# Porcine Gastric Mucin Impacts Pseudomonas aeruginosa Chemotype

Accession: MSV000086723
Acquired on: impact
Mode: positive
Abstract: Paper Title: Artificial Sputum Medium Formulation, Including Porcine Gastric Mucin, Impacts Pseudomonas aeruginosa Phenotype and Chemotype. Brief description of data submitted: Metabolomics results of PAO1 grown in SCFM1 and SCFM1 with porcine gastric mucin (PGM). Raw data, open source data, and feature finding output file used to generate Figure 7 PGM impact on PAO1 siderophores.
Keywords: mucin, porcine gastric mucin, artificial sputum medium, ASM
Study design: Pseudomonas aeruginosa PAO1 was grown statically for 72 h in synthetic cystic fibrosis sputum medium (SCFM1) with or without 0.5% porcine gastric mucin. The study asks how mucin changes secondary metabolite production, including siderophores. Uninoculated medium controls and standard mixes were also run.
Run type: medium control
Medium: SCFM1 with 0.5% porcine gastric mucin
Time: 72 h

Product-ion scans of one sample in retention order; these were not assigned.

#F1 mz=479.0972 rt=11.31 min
185.040 5
217.016 8
218.019 6
282.277 17
293.043 15
296.299 5
402.056 44
476.415 6
477.376 6
479.095 100

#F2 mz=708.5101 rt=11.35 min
135.100 4
439.200 25
495.265 100
521.373 4
551.327 95
607.391 87
608.396 37
663.451 79
705.518 11
706.143 4

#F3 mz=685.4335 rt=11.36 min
133.087 5
163.153 3
177.113 4
427.715 3
495.264 3
552.321 4
608.394 7
664.455 4
682.628 4
685.435 100

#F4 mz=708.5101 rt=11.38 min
439.198 21
440.206 7
495.265 85
496.273 39
551.329 100
607.390 79
661.435 7
663.453 87
705.531 9
706.488 9

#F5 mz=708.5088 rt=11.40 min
383.143 7
439.205 31
479.238 6
495.266 100
551.330 99
607.391 53
609.389 6
663.454 43
706.530 7
708.502 7

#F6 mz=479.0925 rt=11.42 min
198.184 7
226.215 11
282.278 29
293.046 22
310.314 8
370.084 11
402.059 39
403.058 18
477.217 5
479.095 100

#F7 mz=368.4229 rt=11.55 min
185.042 29
186.047 10
217.014 5
262.081 8
283.259 2
294.054 42
296.053 3
324.328 12
325.325 2
368.425 100

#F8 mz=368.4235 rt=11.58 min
107.083 3
185.041 35
217.013 5
261.072 8
294.051 44
295.055 7
324.327 4
325.328 2
366.370 2
368.423 100

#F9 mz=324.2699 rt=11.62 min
86.005 4
99.010 7
112.019 12
126.034 3
131.082 3
143.990 4
150.015 4
186.218 11
310.302 3
324.271 100

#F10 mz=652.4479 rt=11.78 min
383.136 6
439.203 29
440.199 7
467.237 7
495.266 100
537.307 8
551.328 77
607.389 71
609.396 7
650.418 6

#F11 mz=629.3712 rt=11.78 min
89.057 6
335.185 4
496.272 11
552.329 6
553.323 5
608.402 4
626.475 5
626.660 4
627.564 4
629.372 100

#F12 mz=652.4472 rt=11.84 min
383.144 14
439.204 23
495.266 100
537.320 16
551.329 79
552.332 28
607.394 42
649.456 26
650.418 27
650.667 15

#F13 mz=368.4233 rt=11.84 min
185.042 30
217.016 4
229.096 3
262.080 7
268.265 3
294.053 58
296.059 4
324.324 14
366.376 3
368.425 100

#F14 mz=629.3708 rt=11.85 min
133.089 13
142.081 8
170.090 7
269.251 10
285.017 7
323.297 11
575.502 8
627.445 10
627.561 12
629.373 100

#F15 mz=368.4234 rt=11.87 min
152.060 4
163.071 2
185.041 22
186.044 5
262.081 3
294.053 52
324.325 11
365.102 2
366.217 3
368.423 100

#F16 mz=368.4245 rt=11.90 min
107.089 2
121.099 3
123.079 2
185.042 23
230.110 3
245.046 4
261.074 10
294.054 46
324.324 11
368.425 100

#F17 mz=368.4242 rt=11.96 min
60.080 3
185.042 25
217.015 2
237.115 2
260.066 3
262.086 7
268.266 2
294.053 40
324.326 16
368.426 100

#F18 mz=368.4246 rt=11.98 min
123.077 3
152.062 2
185.041 27
186.042 5
217.012 3
262.082 5
294.052 51
324.325 10
325.324 5
368.425 100

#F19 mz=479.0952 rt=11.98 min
97.099 5
217.010 4
231.059 4
293.045 33
370.082 7
402.056 40
404.052 5
475.385 5
476.399 8
479.095 100

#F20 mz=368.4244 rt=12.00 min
60.078 3
95.092 2
185.042 21
217.015 5
262.080 11
294.054 45
295.054 6
296.048 3
324.325 10
368.424 100

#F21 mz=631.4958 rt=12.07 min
418.249 16
474.313 91
475.318 27
530.375 100
531.378 29
586.438 66
587.439 33
588.449 7
629.370 25
631.489 6

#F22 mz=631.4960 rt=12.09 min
362.191 3
418.251 21
474.313 100
476.320 6
530.375 88
586.438 82
587.441 38
588.446 7
629.373 27
631.488 6

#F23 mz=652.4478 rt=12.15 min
251.048 1
321.122 1
327.079 4
397.157 11
467.234 33
537.313 100
538.314 35
608.419 54
609.423 31
611.441 2

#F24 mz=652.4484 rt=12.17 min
321.121 3
327.077 3
397.153 11
467.234 39
537.313 100
538.316 41
539.323 6
607.390 45
608.413 37
610.422 3

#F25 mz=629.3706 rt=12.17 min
324.208 5
418.252 14
468.242 4
474.313 65
475.316 16
530.376 53
531.382 22
538.316 9
586.437 58
629.372 100

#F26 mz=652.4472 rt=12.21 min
327.077 5
397.154 17
467.234 37
468.244 11
537.314 100
538.315 44
539.322 11
607.388 36
608.408 23
650.436 5

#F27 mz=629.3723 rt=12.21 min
418.247 8
474.312 25
530.374 27
538.313 19
586.438 17
587.432 7
608.385 3
626.517 3
627.548 3
629.372 100

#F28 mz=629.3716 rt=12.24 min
474.312 11
475.314 10
530.372 29
538.313 10
586.433 14
587.438 12
609.398 8
627.448 8
627.557 10
629.371 100

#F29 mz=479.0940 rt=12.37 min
98.982 4
184.033 5
217.014 10
261.074 6
293.046 27
370.085 6
383.239 5
402.056 57
423.228 6
479.094 100

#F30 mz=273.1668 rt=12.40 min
69.070 9
83.083 13
139.106 5
212.236 7
213.241 7
230.138 11
256.262 7
270.310 6
271.151 9
273.167 100

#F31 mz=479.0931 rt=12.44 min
137.056 5
184.040 4
217.015 10
293.047 31
328.013 5
370.079 5
402.055 62
477.231 4
477.418 9
479.095 100

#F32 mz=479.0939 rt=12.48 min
80.947 4
184.889 3
217.013 7
260.062 3
293.046 16
296.038 5
370.081 2
402.055 52
477.304 3
479.094 100

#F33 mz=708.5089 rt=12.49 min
419.229 8
495.269 84
497.279 7
551.327 100
607.390 84
610.386 7
663.451 65
705.137 9
705.515 8
706.637 6

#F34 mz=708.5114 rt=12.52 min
105.067 8
363.180 6
383.142 7
439.202 13
495.266 96
551.328 100
607.391 68
608.397 33
663.455 63
706.158 9

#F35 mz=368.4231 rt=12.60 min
109.099 4
185.042 20
203.053 3
261.071 4
262.079 3
268.261 4
294.052 31
324.326 26
325.332 6
368.425 100

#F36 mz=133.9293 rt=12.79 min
78.999 16
83.996 62
84.992 22
95.001 23
97.999 18
98.996 25
108.960 44
124.963 100
126.964 21
128.958 16

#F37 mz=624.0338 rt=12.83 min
331.952 1
393.970 2
415.974 2
455.990 2
475.992 3
477.989 4
540.005 12
558.015 4
622.029 100
624.035 2

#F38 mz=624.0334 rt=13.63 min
393.968 3
413.976 2
415.972 2
455.986 2
475.991 2
477.987 4
540.006 12
558.013 4
622.029 100
624.033 2

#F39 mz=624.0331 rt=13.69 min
393.969 2
413.977 1
415.974 1
455.986 2
475.993 3
477.988 4
540.005 11
558.014 4
622.029 100
624.031 3

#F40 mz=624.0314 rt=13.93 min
393.972 2
413.976 2
455.987 2
475.992 2
477.987 4
540.005 11
541.008 2
558.014 4
622.029 100
624.034 3

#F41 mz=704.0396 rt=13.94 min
277.092 7
329.063 6
349.994 9
481.774 6
542.604 6
559.398 8
579.825 7
622.030 10
644.011 100
645.009 21

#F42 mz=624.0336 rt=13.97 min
331.954 2
393.969 3
415.970 2
455.986 3
475.993 2
477.990 5
540.004 11
558.015 4
622.029 100
624.035 2

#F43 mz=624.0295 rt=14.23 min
393.972 3
413.977 2
455.987 2
475.992 2
477.989 4
540.004 10
541.006 2
558.016 4
622.029 100
624.033 2

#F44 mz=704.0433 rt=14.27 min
152.055 13
295.909 8
370.898 7
500.814 7
562.721 7
568.076 12
578.901 8
602.025 14
622.029 9
644.010 100

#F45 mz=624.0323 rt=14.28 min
331.951 2
393.969 3
413.975 2
455.987 2
475.994 3
477.988 5
540.005 12
558.016 3
622.029 100
624.034 2

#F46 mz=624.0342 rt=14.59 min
393.971 2
413.975 1
415.973 1
455.986 2
475.993 3
477.988 4
540.005 11
558.016 4
622.029 100
624.036 2

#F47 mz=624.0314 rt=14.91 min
393.971 3
413.978 2
415.971 2
455.987 2
475.995 3
477.987 3
540.004 10
558.016 3
622.029 100
624.031 2

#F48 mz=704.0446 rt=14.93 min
336.174 6
432.501 7
511.741 5
521.750 6
622.023 11
644.010 100
645.023 25

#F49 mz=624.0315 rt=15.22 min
331.951 2
393.969 2
413.976 2
415.972 1
455.986 2
475.992 3
477.988 4
540.005 10
558.016 4
622.029 100

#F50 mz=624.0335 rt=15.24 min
393.970 2
413.975 1
415.971 2
455.988 2
475.992 2
477.989 4
540.005 10
558.016 4
622.029 100
624.035 2

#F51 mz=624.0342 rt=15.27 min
269.936 1
393.967 2
415.971 2
455.989 2
475.994 2
477.989 4
540.006 10
541.011 1
558.016 3
622.029 100

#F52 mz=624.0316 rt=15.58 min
393.971 2
413.976 1
415.972 2
455.988 2
475.992 4
477.992 3
540.005 12
558.017 4
622.029 100
624.033 2

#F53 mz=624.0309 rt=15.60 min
331.953 1
393.971 3
413.977 2
455.989 2
475.993 2
477.989 5
540.006 11
558.013 3
622.029 100
624.036 1

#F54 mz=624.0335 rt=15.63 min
393.971 3
413.976 2
415.969 1
455.987 3
475.993 3
477.985 3
540.007 10
558.015 3
622.030 100
624.033 2

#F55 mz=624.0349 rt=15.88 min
331.949 1
393.971 3
455.989 3
475.992 2
477.988 4
540.006 12
541.011 1
558.017 3
622.029 100
624.032 2

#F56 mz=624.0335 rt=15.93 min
393.969 2
413.977 2
415.971 2
455.985 2
475.992 3
477.989 3
540.006 11
558.015 4
622.028 100
624.033 2
